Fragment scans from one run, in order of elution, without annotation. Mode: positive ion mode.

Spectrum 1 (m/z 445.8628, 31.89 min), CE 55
mz  Int.
88.8808  100.00
283.7086  94.82
192.2632  90.97
78.1411  90.38
63.4676  78.08
50.2821  70.07

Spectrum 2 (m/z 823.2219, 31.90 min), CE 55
mz  Int.
673.5317  100.00
82.8079  81.40

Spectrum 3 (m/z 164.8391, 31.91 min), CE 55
mz  Int.
75.1181  100.00
70.2269  76.42
55.7874  75.29
162.4807  74.46

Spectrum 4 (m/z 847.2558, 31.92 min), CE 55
mz  Int.
352.8140  100.00
400.1111  98.78
70.6495  95.80
63.1376  85.89
66.2500  80.91
61.7020  73.83

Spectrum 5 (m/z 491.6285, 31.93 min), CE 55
mz  Int.
83.1176  100.00
150.4046  99.66
69.7841  94.34
224.5192  90.62
118.4931  88.43
51.3875  82.76

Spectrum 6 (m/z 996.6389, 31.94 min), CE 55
mz  Int.
774.4582  100.00
326.6752  96.88
258.2784  95.90
87.1083  84.42
305.9393  80.71

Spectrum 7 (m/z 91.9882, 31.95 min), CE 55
mz  Int.
58.5674  100.00
52.9185  91.41
56.3154  89.79

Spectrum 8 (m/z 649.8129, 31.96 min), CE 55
mz  Int.
272.2642  100.00
238.2532  93.60
105.9971  89.31
461.3822  80.47

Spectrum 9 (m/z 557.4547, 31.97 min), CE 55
mz  Int.
93.9453  100.00
132.9759  93.80
324.2322  92.33
231.0368  79.93

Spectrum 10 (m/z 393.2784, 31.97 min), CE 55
mz  Int.
130.2165  100.00
215.6463  99.41
354.9314  97.61
84.2793  96.29
62.8916  85.94
58.3579  72.36

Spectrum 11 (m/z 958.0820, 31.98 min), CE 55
mz  Int.
944.0205  100.00
173.1153  94.53
372.2111  74.51
100.7072  72.85

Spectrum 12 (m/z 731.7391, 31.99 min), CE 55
mz  Int.
358.1037  100.00
447.4098  79.30
79.0136  75.15
375.2886  73.88

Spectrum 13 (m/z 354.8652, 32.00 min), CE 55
mz  Int.
184.8444  100.00
163.0047  95.75
265.5791  86.33
51.7174  83.94
62.4394  83.69
177.3176  79.59
123.9523  78.52

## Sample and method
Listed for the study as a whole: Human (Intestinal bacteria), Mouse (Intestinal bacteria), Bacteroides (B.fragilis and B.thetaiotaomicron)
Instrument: Thermo Q-Exactive HF
This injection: time: 24 h; treatment: 13C-labelled inulin tracer; material: culture medium supernatant; method: Fmoc-derivatization-LC-HRMS
Project: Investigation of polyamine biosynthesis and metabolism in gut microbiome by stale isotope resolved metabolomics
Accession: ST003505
